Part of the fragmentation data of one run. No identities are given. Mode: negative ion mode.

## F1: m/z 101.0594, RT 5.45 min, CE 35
{"Mz": [73.0279,78.9339,54.0161,51.0319,50.0658], "I": [100.0,74.2,74.2,68.8,65.7]}

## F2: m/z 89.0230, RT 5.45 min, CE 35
{"Mz": [89.0230,87.0074,71.0127,72.9919], "I": [100.0,3.2,3.2,1.7]}

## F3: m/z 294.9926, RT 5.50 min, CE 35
{"Mz": [111.0072,138.9859,155.0143,232.9927,120.9756,188.9849,83.0122,144.9952,129.0187,276.8767,89.0228,131.8456,237.0868], "I": [100.0,96.5,90.3,53.7,50.8,34.3,18.6,16.1,14.8,13.1,12.9,10.8,10.6]}

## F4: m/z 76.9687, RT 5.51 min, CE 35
{"Mz": [76.9686,59.9660], "I": [100.0,0.7]}

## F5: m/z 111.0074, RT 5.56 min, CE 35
{"Mz": [68.9943,85.0280,51.3915], "I": [100.0,10.2,6.2]}

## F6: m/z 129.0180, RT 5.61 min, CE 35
{"Mz": [67.0175,58.9925,68.9943,57.0332,85.0283,129.0173,111.0070,83.0120,71.0126,85.0645], "I": [100.0,61.8,48.9,32.3,25.4,11.2,5.2,5.0,4.7,4.3]}

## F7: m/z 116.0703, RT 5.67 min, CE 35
{"Mz": [116.0703,115.9194], "I": [100.0,1.4]}

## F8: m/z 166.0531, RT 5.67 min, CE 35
{"Mz": [166.0531,79.9560,80.9638], "I": [100.0,34.7,3.0]}

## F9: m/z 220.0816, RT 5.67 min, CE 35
{"Mz": [84.0441,96.0441,110.0597,116.0340,128.0702,73.0282,146.0447,114.0547,57.0332,160.0598,72.0074,92.0489,100.0397,71.0123,70.0283,78.0485], "I": [100.0,52.6,21.3,18.6,13.0,10.9,9.9,7.0,6.4,6.0,5.5,5.4,4.8,4.6,4.4,4.3]}

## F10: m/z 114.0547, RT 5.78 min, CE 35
{"Mz": [114.0546,66.0335,86.0233], "I": [100.0,1.5,1.1]}

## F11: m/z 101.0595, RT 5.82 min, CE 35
{"Mz": [59.0124,52.0635,59.3419,66.7784,53.0882,57.3344], "I": [100.0,67.8,65.9,61.7,61.3,58.9]}

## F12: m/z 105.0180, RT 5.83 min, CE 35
{"Mz": [105.0179,72.9917,75.0073,59.0124], "I": [100.0,59.9,13.2,5.9]}

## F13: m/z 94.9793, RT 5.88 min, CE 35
{"Mz": [76.9686,94.9792], "I": [100.0,66.8]}

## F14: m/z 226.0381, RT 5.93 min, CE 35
{"Mz": [166.0168,80.9638,79.9559,226.0378,136.0060,166.0529,124.0062], "I": [100.0,11.4,9.2,5.7,4.8,2.2,2.0]}

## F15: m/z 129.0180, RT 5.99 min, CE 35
{"Mz": [88.0390,87.0438], "I": [100.0,4.8]}

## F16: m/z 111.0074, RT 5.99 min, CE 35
{"Mz": [68.9943,94.9789,85.0281,69.0333,51.0378], "I": [100.0,9.7,9.0,8.5,5.4]}

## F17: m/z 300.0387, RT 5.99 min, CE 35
{"Mz": [198.9906,300.0388,138.9693,96.9587,180.9800,100.0392], "I": [100.0,69.7,56.1,56.1,14.5,3.8]}

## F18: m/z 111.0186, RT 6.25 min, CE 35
{"Mz": [111.0186,83.0124,56.9041], "I": [100.0,9.5,1.5]}

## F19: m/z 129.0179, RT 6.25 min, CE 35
{"Mz": [59.0125,86.0597,70.0284,87.0071,95.0245,64.9259,109.9144], "I": [100.0,11.3,9.3,5.2,5.2,4.7,4.5]}

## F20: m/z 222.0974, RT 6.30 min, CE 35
{"Mz": [60.9917,101.0230,73.0281,130.0496,59.9839,71.0124,59.0124,87.0074,57.0332,83.0123,160.0749,145.8302,57.9665,154.8988], "I": [100.0,38.4,37.5,12.0,10.5,10.0,9.6,8.2,7.3,3.8,2.9,2.7,2.2,2.0]}

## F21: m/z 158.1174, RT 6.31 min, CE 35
{"Mz": [158.1174,128.0706,99.0439], "I": [100.0,1.1,0.6]}

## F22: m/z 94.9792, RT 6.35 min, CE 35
{"Mz": [76.9686,94.9792], "I": [100.0,59.8]}

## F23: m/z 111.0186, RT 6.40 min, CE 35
{"Mz": [68.9944,85.0280,72.0892,53.0272], "I": [100.0,11.1,8.4,7.8]}

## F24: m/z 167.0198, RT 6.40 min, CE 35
{"Mz": [167.0199,124.0139,96.0190,69.0080,97.0030,142.0245], "I": [100.0,64.3,8.2,2.8,1.8,1.6]}

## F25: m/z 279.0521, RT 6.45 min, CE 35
{"Mz": [279.0522,99.0074,161.0250,61.0089,101.0037,143.0144,135.0284,219.0308,201.0203,71.0125], "I": [100.0,66.5,59.9,11.2,10.8,3.6,3.6,3.0,2.7,1.8]}

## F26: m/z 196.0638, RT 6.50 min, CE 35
{"Mz": [196.0637,79.9559,160.8409,152.0370,80.9636,124.0059,146.0806,136.0061,166.0534,136.0318,194.0485,166.0173,153.9927], "I": [100.0,20.3,11.6,7.7,3.6,1.6,1.5,1.0,1.0,1.0,0.9,0.8,0.8]}

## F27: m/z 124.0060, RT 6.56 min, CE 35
{"Mz": [124.0061,79.9561,69.0080,68.9340,96.0188], "I": [100.0,45.0,14.6,6.8,5.8]}

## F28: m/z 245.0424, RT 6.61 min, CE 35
{"Mz": [152.9944,171.0052,245.0424,78.9576,119.0338,101.0229,89.0231,96.9682,59.0124,71.0123], "I": [100.0,53.4,52.0,34.7,9.1,7.5,5.6,2.7,2.3,2.1]}

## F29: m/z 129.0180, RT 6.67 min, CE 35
{"Mz": [67.0175,58.9925,68.9943,85.0281,57.0332,129.0177,71.0125,111.0072,111.0439,85.0646,83.0121,99.0072,73.0283,107.1323], "I": [100.0,78.8,69.2,40.4,30.5,18.4,9.7,9.2,8.0,7.8,7.5,7.3,6.2,4.9]}

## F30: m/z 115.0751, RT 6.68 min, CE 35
{"Mz": [115.0751,87.0073,71.0124,71.0489,59.0124], "I": [100.0,67.2,39.8,28.7,13.3]}

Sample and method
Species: Mus musculus
Acquired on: Thermo Q Exactive Orbitrap
Preparation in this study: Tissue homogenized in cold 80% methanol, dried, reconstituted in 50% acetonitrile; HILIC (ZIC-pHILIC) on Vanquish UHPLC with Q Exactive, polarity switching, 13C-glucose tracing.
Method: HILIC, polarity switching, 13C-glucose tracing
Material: placenta
Genotype: wild type
Sample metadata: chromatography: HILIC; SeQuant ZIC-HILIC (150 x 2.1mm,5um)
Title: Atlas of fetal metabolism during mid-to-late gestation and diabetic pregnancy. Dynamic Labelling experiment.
